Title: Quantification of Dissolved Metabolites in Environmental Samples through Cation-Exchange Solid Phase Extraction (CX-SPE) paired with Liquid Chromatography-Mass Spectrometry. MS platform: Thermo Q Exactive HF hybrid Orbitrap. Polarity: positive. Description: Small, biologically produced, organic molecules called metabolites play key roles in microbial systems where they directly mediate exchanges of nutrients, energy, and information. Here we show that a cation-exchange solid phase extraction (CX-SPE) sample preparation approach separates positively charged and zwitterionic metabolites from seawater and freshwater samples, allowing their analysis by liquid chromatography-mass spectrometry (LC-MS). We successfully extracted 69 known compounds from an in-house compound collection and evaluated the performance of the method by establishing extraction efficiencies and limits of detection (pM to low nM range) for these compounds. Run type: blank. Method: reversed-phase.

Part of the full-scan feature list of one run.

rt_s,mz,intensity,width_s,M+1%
86,125.108,6.9e4,3,-
86,239.176,3.7e5,3,12
86,160.076,1.7e5,4,-
86,171.067,8.7e4,3,-
86,165.102,6.1e4,5,-
86,350.012,1.4e5,3,-
86,155.045,1.3e5,3,-
86,391.039,1.1e5,3,-
86,206.118,7.8e4,3,-
87,163.050,1.4e5,6,-
87,160.133,1.0e5,3,-
87,183.102,9.4e4,4,-
87,236.165,1.0e5,6,-
88,180.102,1.8e5,5,-
88,218.118,8.4e4,3,-
88,142.086,1.5e5,4,-
88,110.522,1.3e5,3,-
88,183.149,4.6e5,3,11
88,208.133,1.1e5,15,-
88,157.086,9.7e4,12,-
89,155.118,4.2e5,3,8
89,130.065,2.8e5,4,12
89,127.076,1.3e5,3,-
89,135.055,9.4e4,3,-
89,155.070,7.8e4,21,-
89,191.948,7.2e4,3,-
89,174.066,6.8e4,3,-
89,146.060,3.8e5,3,11
89,154.032,7.5e4,3,-
90,110.522,1.2e5,2,-
90,210.149,1.1e5,5,-
91,152.071,1.5e5,3,19
91,135.081,6.5e4,4,-
91,185.117,8.4e4,11,-
91,110.522,1.3e5,2,-
91,221.941,6.6e4,3,-
91,232.154,6.3e4,7,-
92,197.100,1.4e5,3,-
92,148.039,8.4e4,5,-
92,183.113,7.8e4,3,-
92,179.128,1.6e5,3,-
92,224.186,1.1e5,3,-
92,154.050,8.2e4,13,-
92,196.155,6.6e4,2,-
92,201.110,1.0e5,3,-
92,252.144,6.6e4,3,-
92,224.165,6.0e4,4,-
93,99.014,1.0e5,14,-
93,274.122,1.8e5,112,-
93,170.118,9.4e4,5,-
94,183.149,2.8e5,3,9
94,110.522,1.3e5,2,-
94,148.051,1.0e5,2,-
94,157.086,8.2e4,2,-
94,117.091,8.5e4,3,-
94,147.102,6.6e4,3,-
94,188.128,6.6e4,4,-
94,181.084,6.4e4,7,-
94,194.175,5.2e5,4,8
94,131.107,1.1e5,4,-
94,166.144,8.0e4,4,-
95,141.091,2.5e5,4,-
95,135.055,1.2e5,4,-
95,113.097,2.2e5,3,-
95,173.129,1.0e5,3,-
95,204.139,1.3e5,5,-
96,163.050,4.4e5,3,11
96,225.110,2.2e5,13,-
96,248.186,2.6e5,7,10
96,167.107,2.4e5,16,-
96,110.522,1.4e5,4,-
96,245.186,1.1e5,3,-
96,185.117,9.3e4,7,-
96,157.086,6.9e4,4,-
97,123.056,8.4e4,4,-
97,131.061,1.9e5,4,-
97,127.076,1.6e5,6,-
98,110.060,4.9e5,8,7
98,138.091,2.1e5,4,-
98,158.118,1.3e5,4,-
98,99.014,1.0e5,3,-
98,136.073,3.4e5,3,-
98,176.014,2.2e5,297,-
98,96.081,9.1e4,4,-
98,222.530,8.2e4,3,-
98,159.149,1.7e5,3,-
98,222.529,9.0e4,5,-
98,321.131,2.5e5,4,11
98,148.051,1.6e5,3,-
98,161.065,1.3e5,3,-
98,198.149,9.2e4,4,-
99,288.160,2.2e5,3,17
99,218.139,1.2e5,4,-
99,113.006,6.8e4,3,-
99,155.107,1.3e5,6,-
99,360.223,1.3e5,5,-
99,236.092,7.0e4,3,-
99,140.034,1.8e5,22,-
100,157.086,6.4e4,4,-
100,154.086,1.4e5,7,-
100,174.055,4.2e5,4,13
100,115.076,2.7e5,8,-
100,342.213,1.3e5,4,-
100,351.033,1.3e5,6,-
100,99.014,1.1e5,4,-
100,297.155,1.0e5,3,-
101,314.181,2.9e5,3,13
101,319.137,1.0e5,3,-
101,392.059,9.3e4,6,-
101,178.108,6.5e4,3,-
101,286.051,3.2e5,3,14
101,111.044,2.2e5,4,-
101,110.522,1.4e5,4,-
101,236.186,1.3e5,4,-
101,191.128,9.0e4,4,-
102,213.110,1.7e5,4,-
102,136.112,6.7e4,9,-
102,178.123,1.3e5,5,-
103,264.196,7.9e4,3,-
103,112.076,4.5e5,4,7
103,130.967,1.3e5,79,-
103,187.050,7.1e4,6,-
103,136.040,1.0e5,3,-
103,190.144,9.9e4,4,-
104,139.050,2.9e5,3,-
104,222.531,6.8e4,5,-
104,188.071,6.1e4,5,-
104,147.055,3.2e5,3,10
104,245.136,7.0e4,6,-
105,189.066,3.8e5,4,10
105,136.051,3.1e5,3,-
105,110.522,1.5e5,2,-
105,114.074,1.1e5,5,-
105,157.076,7.0e4,12,-
105,184.133,1.9e5,4,-
105,183.989,7.3e4,19,-
106,125.060,2.1e5,4,-
106,238.180,7.5e4,4,-
106,238.202,4.2e5,6,13
106,193.144,3.6e5,6,14
106,210.170,8.8e4,5,-
106,173.071,1.7e5,6,-
107,179.037,1.6e5,378,-
107,99.014,1.0e5,8,-
107,113.060,2.6e5,8,-
107,113.097,1.1e5,5,-
108,110.522,1.5e5,3,-
108,197.129,1.5e5,3,-
108,134.064,6.8e4,6,-
108,130.159,1.2e5,4,-
109,121.028,6.3e4,2,-
109,138.055,4.7e5,3,7
109,188.564,1.9e5,4,-
109,117.103,1.6e5,5,-
109,150.055,8.0e4,4,-
109,177.066,6.5e4,3,-
109,157.086,6.4e4,4,-
110,129.091,4.3e5,4,9
110,111.081,2.9e5,4,-
110,151.073,7.9e4,3,-
110,144.081,1.4e5,5,-
110,111.117,7.7e4,3,-
110,121.029,6.2e4,3,-
111,97.065,2.5e5,6,-
112,166.050,6.7e4,4,-
112,188.564,2.2e5,17,-
112,163.039,1.1e5,6,-
112,271.917,6.9e4,127,-
112,153.066,6.6e4,4,-
112,112.076,4.1e5,4,8
113,183.102,3.4e5,3,10
113,246.170,2.0e5,3,-
113,165.091,8.4e4,9,-
113,218.139,7.8e4,3,-
113,214.906,6.4e4,12,-
114,208.133,8.1e4,5,-
114,214.254,6.7e4,2,-
114,116.107,2.3e5,5,-
115,171.102,7.7e4,6,-
115,157.086,1.0e5,9,-
115,141.047,6.7e4,17,-
116,160.030,1.3e5,4,-
116,186.066,8.2e4,4,-
116,148.523,1.3e5,4,-
116,210.113,7.4e4,7,-
117,131.118,1.3e5,4,-
118,164.046,1.0e5,4,-
118,97.515,9.6e4,122,-
119,159.113,4.2e5,4,7
119,296.171,1.1e5,3,-
119,227.175,2.1e5,4,-
119,203.139,1.1e5,3,-
120,171.065,7.7e4,5,-
120,99.014,8.7e4,8,-
120,150.027,1.3e5,7,-
120,178.050,1.1e5,5,-
120,182.154,6.4e4,7,-
120,155.529,6.3e4,7,-
121,151.091,3.5e5,1,-
121,167.034,1.1e5,6,-
121,152.071,9.3e4,5,-
121,204.139,9.3e4,4,-
121,144.021,9.1e4,7,-
121,191.084,2.1e5,1,-
121,230.085,2.0e5,5,-
121,152.095,1.0e5,3,-
121,153.026,8.4e4,5,-
122,190.098,1.6e5,3,-
122,246.008,9.3e4,6,-
122,189.066,1.8e5,4,-
122,170.105,1.2e5,3,-
122,191.084,3.1e5,2,14
122,110.522,1.4e5,8,-
122,153.557,1.3e5,3,-
122,154.060,1.2e5,3,-
122,165.568,7.6e4,3,-
122,294.081,6.4e4,3,-
123,190.078,3.1e5,3,-
123,144.552,7.5e4,2,-
123,145.055,7.3e4,3,-
123,187.144,2.1e5,3,-
123,233.129,1.5e5,3,-
123,167.090,7.0e4,3,-
123,157.086,6.2e4,10,-
123,165.065,6.4e4,2,-
124,101.060,1.7e5,5,-
124,199.094,1.9e5,4,-
124,169.086,1.1e5,7,-
126,223.097,7.3e4,74,-
126,198.149,6.5e4,11,-
126,110.522,1.4e5,3,-
126,130.539,8.2e4,3,-
126,105.034,2.4e5,3,-
126,142.047,7.3e4,4,-
127,365.157,2.7e5,5,-
127,277.098,7.0e4,111,-
127,183.078,6.8e4,4,-
127,170.071,6.4e4,9,-
128,136.076,1.4e5,4,-
128,99.014,8.8e4,9,-
128,404.249,7.4e4,6,-
128,210.149,6.2e4,6,-
129,237.196,1.1e5,4,-
129,160.076,1.9e5,4,-
129,137.071,6.3e4,3,-
130,386.239,6.5e4,5,-
130,358.207,2.5e5,4,16
131,173.071,2.3e5,5,10
131,110.522,1.3e5,4,-
132,183.989,7.4e4,78,-
133,272.233,8.7e4,4,-
134,158.118,8.0e4,10,-
134,159.149,1.3e5,4,-
134,249.157,1.1e5,5,-
134,260.151,1.7e5,111,-
135,162.058,6.6e4,4,-
135,222.076,6.7e4,9,-
135,222.532,6.4e4,14,-
135,188.563,2.5e5,10,-
135,238.180,2.4e5,4,18
135,126.092,7.2e4,5,-
135,214.907,7.0e4,13,-
136,186.149,1.1e5,6,-
136,109.102,1.6e5,5,-
136,127.112,6.8e4,5,-
137,139.075,1.1e5,9,-
137,160.076,1.4e5,5,-
138,174.113,1.0e5,4,-
138,156.102,1.0e5,4,-
140,174.055,4.8e5,4,11
141,188.563,1.9e5,2,-
141,133.029,9.0e4,4,-
141,99.014,7.8e4,2,-
142,151.092,2.0e5,4,-
142,147.055,1.0e5,5,-
143,197.097,1.6e5,4,-
143,99.014,9.5e4,3,-
143,294.207,8.7e4,4,-
143,147.044,8.4e4,5,-
143,222.532,6.8e4,8,-
143,127.021,6.8e4,4,-
144,188.563,2.1e5,3,-
144,160.133,7.0e4,4,-
144,142.123,8.0e4,5,-
144,124.076,3.0e5,6,11
146,199.094,6.1e4,4,-
146,166.050,9.4e4,8,-
147,115.076,1.3e5,6,-
147,182.118,1.1e5,4,-
148,217.107,8.1e4,3,-
149,110.522,1.3e5,6,-
149,99.014,8.8e4,5,-
150,109.102,1.7e5,7,-
150,130.008,4.1e5,326,-
151,188.563,2.4e5,7,-
151,102.533,6.0e4,7,-
152,170.118,8.4e4,4,-
152,232.202,6.2e4,3,-
152,187.144,2.1e5,4,-
152,135.044,1.3e5,8,-
152,99.014,8.6e4,4,-
153,125.060,4.1e5,6,-
153,163.087,8.3e4,6,-
154,110.522,1.6e5,5,-
155,147.055,2.8e5,4,-
155,167.056,1.7e5,3,-
155,273.955,6.7e4,113,-
156,149.045,1.2e5,4,-
157,174.113,6.9e4,5,-
157,188.563,2.1e5,3,-
157,174.055,6.7e4,5,-
158,107.086,1.0e5,5,-
158,99.014,7.7e4,2,-
158,126.092,5.1e5,4,8
158,127.021,2.9e5,5,-
158,145.134,1.4e5,5,-
158,123.117,1.3e5,5,-
160,99.014,8.5e4,3,-
160,188.564,2.0e5,7,-
160,129.091,1.0e5,16,-
160,139.112,7.9e4,9,-
161,175.050,1.2e5,6,-
161,172.133,8.3e4,7,-
161,278.212,7.1e4,6,-
162,190.061,1.1e5,5,-
162,110.522,1.3e5,5,-
162,180.102,6.9e4,6,-
163,99.014,7.5e4,2,-
165,109.065,2.1e5,4,-
165,186.113,7.0e4,5,-
165,214.143,6.1e4,5,-
165,111.081,1.6e5,5,-
165,123.081,8.7e4,6,-
165,169.086,2.3e5,5,-
166,110.522,1.3e5,9,-
166,232.154,1.2e5,6,-
166,130.123,6.9e4,8,-
166,188.563,1.8e5,2,-
168,371.228,3.6e5,5,18
168,409.184,1.3e5,5,-
168,197.071,6.3e4,5,-
168,416.286,5.2e5,6,18
169,188.563,2.0e5,3,20
169,162.055,1.5e5,4,-
169,158.097,1.4e5,8,-
170,226.090,2.0e5,6,-
170,99.014,8.1e4,3,-
170,127.076,1.8e5,10,-
170,166.086,6.4e4,9,-
171,171.102,1.1e5,13,-
172,216.159,6.9e4,12,-
172,99.014,8.8e4,3,-
172,153.091,1.4e5,11,-
173,111.044,8.9e4,8,-
173,402.234,1.8e5,4,21
175,177.055,2.5e5,34,-
175,110.522,1.2e5,5,-
176,99.014,8.8e4,2,-
176,136.039,1.2e5,4,-
176,169.122,8.9e4,10,-
176,222.149,6.1e4,6,-
177,122.060,2.0e5,1,-
177,251.201,9.1e4,4,-
177,131.064,6.0e4,5,-
177,252.198,2.8e5,4,13
177,186.044,1.4e5,5,-
177,142.123,1.2e5,4,-
177,121.557,1.1e5,5,-
177,119.054,1.1e5,4,-
177,263.058,1.0e5,4,-
177,229.122,1.0e5,4,-
177,142.572,7.3e4,4,-
178,130.562,4.9e5,4,-
178,142.070,4.5e5,4,-
178,101.097,2.6e5,4,-
178,201.089,2.2e5,5,-
178,145.122,1.8e5,5,-
178,182.106,1.6e5,3,19
178,262.050,9.8e4,6,-
178,222.532,9.0e4,5,-
178,233.097,8.5e4,3,-
178,191.023,6.4e4,27,-
178,145.017,6.2e4,4,-
178,143.107,1.3e5,6,-
178,110.522,1.2e5,5,-
178,222.534,7.8e4,4,-
178,228.098,7.3e4,4,-
178,347.241,7.9e4,4,-
178,130.086,7.7e4,5,-
179,211.144,1.3e5,4,-
179,162.091,8.9e4,4,-
180,151.091,8.3e4,2,-
181,170.081,8.9e4,5,-
181,99.014,8.6e4,5,-
181,151.075,6.3e4,7,-
182,197.097,1.8e5,5,-
182,151.092,1.7e5,4,-
182,158.549,7.2e4,5,-
183,218.073,8.0e4,5,-
183,99.014,8.0e4,4,-
